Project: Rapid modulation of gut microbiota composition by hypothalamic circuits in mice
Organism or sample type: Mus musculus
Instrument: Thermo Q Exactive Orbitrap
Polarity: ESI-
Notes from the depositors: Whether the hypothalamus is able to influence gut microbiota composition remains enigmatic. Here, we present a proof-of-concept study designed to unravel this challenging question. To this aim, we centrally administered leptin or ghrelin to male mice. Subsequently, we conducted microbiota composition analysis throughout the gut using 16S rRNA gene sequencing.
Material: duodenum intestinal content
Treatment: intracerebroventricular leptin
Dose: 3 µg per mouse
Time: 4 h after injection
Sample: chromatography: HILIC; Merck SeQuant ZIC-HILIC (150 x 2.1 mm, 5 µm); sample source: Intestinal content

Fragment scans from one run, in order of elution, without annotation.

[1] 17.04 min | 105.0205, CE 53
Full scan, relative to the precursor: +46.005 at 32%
{"mz": [51.226,59.014,62.376,65.441,86.707,88.194,91.989,97.916], "h": [16.2,100.0,18.0,16.7,18.0,22.0,21.0,17.4]}

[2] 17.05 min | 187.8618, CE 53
{"mz": [61.988,70.047,91.993,141.869,144.129,159.880], "h": [100.0,10.8,14.8,61.1,11.6,34.3]}

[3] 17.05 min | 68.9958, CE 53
{"mz": [50.202,55.828,59.811,60.537,65.986,67.407], "h": [84.8,79.3,75.6,69.6,100.0,80.3]}

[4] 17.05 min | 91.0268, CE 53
{"mz": [51.337,57.450,60.954,69.033,77.322,81.199], "h": [92.1,88.1,91.7,95.9,91.9,100.0]}

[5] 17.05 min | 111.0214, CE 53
{"mz": [58.878,59.464,75.750,78.274,78.959,99.517,102.048,111.022], "h": [48.4,44.9,53.0,52.1,90.5,61.6,64.9,100.0]}

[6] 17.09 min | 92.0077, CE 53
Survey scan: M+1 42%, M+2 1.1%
{"mz": [61.865,71.431,80.763], "h": [99.1,90.5,100.0]}

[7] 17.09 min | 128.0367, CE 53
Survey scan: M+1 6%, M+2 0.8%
{"mz": [60.194,83.682,86.302,91.992,93.200,93.487,128.037], "h": [4.4,4.7,4.7,8.6,5.2,5.0,100.0]}

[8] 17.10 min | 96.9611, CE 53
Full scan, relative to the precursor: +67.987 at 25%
{"mz": [53.379,55.575,60.559,74.535,78.960,79.958,81.269,87.266,96.961], "h": [5.5,4.7,6.9,4.9,86.0,44.2,5.2,6.7,100.0]}

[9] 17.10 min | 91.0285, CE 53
{"mz": [58.397,67.490], "h": [100.0,87.6]}

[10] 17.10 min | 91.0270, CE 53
{"mz": [60.830,61.369,71.633,72.697,78.675,78.697], "h": [78.2,86.9,100.0,82.8,87.9,95.3]}

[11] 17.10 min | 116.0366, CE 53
{"mz": [63.149,65.398,65.985,89.468,91.992,109.656], "h": [73.1,79.0,72.9,97.8,89.9,100.0]}

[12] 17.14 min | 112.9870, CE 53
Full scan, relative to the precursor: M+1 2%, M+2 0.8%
{"mz": [68.996], "h": [100.0]}

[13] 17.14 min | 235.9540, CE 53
{"mz": [61.988,63.899,66.973,103.060], "h": [100.0,4.6,4.2,4.6]}

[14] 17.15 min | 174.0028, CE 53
{"mz": [61.988,68.903,75.145,77.490,85.199,95.540,106.014], "h": [100.0,17.1,13.1,14.9,13.5,17.7,16.4]}

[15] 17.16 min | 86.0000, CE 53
{"mz": [70.864,80.817,86.001], "h": [68.1,59.1,100.0]}

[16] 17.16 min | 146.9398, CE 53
{"mz": [61.988], "h": [100.0]}

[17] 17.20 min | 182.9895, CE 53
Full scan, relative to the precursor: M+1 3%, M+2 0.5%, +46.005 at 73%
{"mz": [68.996,112.987], "h": [100.0,24.7]}

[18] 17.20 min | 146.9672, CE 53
{"mz": [61.988], "h": [100.0]}

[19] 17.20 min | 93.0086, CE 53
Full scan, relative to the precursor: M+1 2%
{"mz": [51.452,53.783,54.480,58.640,74.700], "h": [89.6,83.9,86.9,97.1,100.0]}

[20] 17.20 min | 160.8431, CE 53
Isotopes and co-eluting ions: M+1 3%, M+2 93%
{"mz": [109.909,114.785,133.715,160.844], "h": [16.4,16.0,17.7,100.0]}

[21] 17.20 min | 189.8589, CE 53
{"mz": [61.988,91.994,143.867,161.877], "h": [100.0,7.1,54.6,30.4]}

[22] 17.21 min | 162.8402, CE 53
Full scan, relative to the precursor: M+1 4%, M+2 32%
{"mz": [50.285,53.784,61.989,83.615,92.232,112.302,162.840], "h": [10.5,9.7,30.1,13.4,13.0,14.5,100.0]}

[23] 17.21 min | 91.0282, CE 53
{"mz": [54.542,54.673,65.218,69.137,70.457,72.562], "h": [71.3,81.4,89.2,79.6,83.7,100.0]}

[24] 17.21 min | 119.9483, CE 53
{"mz": [61.988,70.988,73.464,73.599,86.736,91.990,95.434,110.234], "h": [100.0,7.6,7.5,6.9,7.4,15.2,7.7,7.2]}

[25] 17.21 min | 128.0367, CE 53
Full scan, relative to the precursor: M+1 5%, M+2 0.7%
{"mz": [69.778,84.944,91.993,113.395], "h": [22.4,100.0,24.8,23.0]}

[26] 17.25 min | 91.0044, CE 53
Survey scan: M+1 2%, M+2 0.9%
{"mz": [50.399,51.489,62.153,86.719], "h": [93.6,86.2,78.5,100.0]}

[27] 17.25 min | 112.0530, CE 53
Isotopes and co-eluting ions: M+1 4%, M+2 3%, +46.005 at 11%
{"mz": [51.148,59.645,91.991,102.622,112.053], "h": [5.8,6.1,12.8,6.6,100.0]}

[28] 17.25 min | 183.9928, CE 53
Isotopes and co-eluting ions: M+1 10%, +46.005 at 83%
{"mz": [56.985,68.996,69.999,112.988,113.991], "h": [8.7,100.0,65.9,11.3,23.1]}

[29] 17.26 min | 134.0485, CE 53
{"mz": [92.026,107.038,107.125,134.049], "h": [16.4,43.3,11.1,100.0]}

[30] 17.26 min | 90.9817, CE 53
{"mz": [53.343,57.990,60.445,60.894,66.989,78.687,83.283], "h": [84.8,93.4,100.0,89.9,82.2,93.2,88.7]}

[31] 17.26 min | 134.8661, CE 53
{"mz": [65.015,66.010,89.025,92.026,134.867], "h": [37.5,12.8,28.1,100.0,58.4]}

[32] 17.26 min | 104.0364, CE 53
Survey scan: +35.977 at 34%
{"mz": [51.186,53.600,59.217,74.025,74.419,91.990,93.416], "h": [45.1,43.2,59.7,63.1,50.3,100.0,50.5]}

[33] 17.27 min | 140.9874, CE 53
{"mz": [57.902,58.715,75.863,81.576,94.349,134.610], "h": [73.2,70.9,84.0,76.0,85.5,100.0]}

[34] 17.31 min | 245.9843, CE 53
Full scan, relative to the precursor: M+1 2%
{"mz": [61.988], "h": [100.0]}

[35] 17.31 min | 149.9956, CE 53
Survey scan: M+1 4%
{"mz": [53.065,77.041,91.994,108.048,112.868], "h": [62.6,71.6,100.0,73.9,79.1]}

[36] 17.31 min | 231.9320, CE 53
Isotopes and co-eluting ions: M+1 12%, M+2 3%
{"mz": [61.988,91.991,99.927,129.009,133.048], "h": [57.8,45.6,100.0,31.0,31.5]}

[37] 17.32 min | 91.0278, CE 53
{"mz": [50.006,51.450,54.557,57.704,58.982], "h": [87.6,75.1,89.5,100.0,89.5]}

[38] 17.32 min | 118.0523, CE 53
{"mz": [58.044,71.905,72.010,74.025,91.991], "h": [43.9,54.6,78.4,100.0,85.0]}

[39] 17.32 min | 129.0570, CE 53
{"mz": [61.598,63.338,67.477,70.798,84.839,84.944,87.578,88.886], "h": [17.9,19.5,20.8,20.2,22.6,100.0,21.9,22.4]}

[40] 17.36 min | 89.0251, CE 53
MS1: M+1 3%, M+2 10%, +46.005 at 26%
{"mz": [61.963,64.980,71.014,89.025], "h": [1.6,1.7,2.3,100.0]}
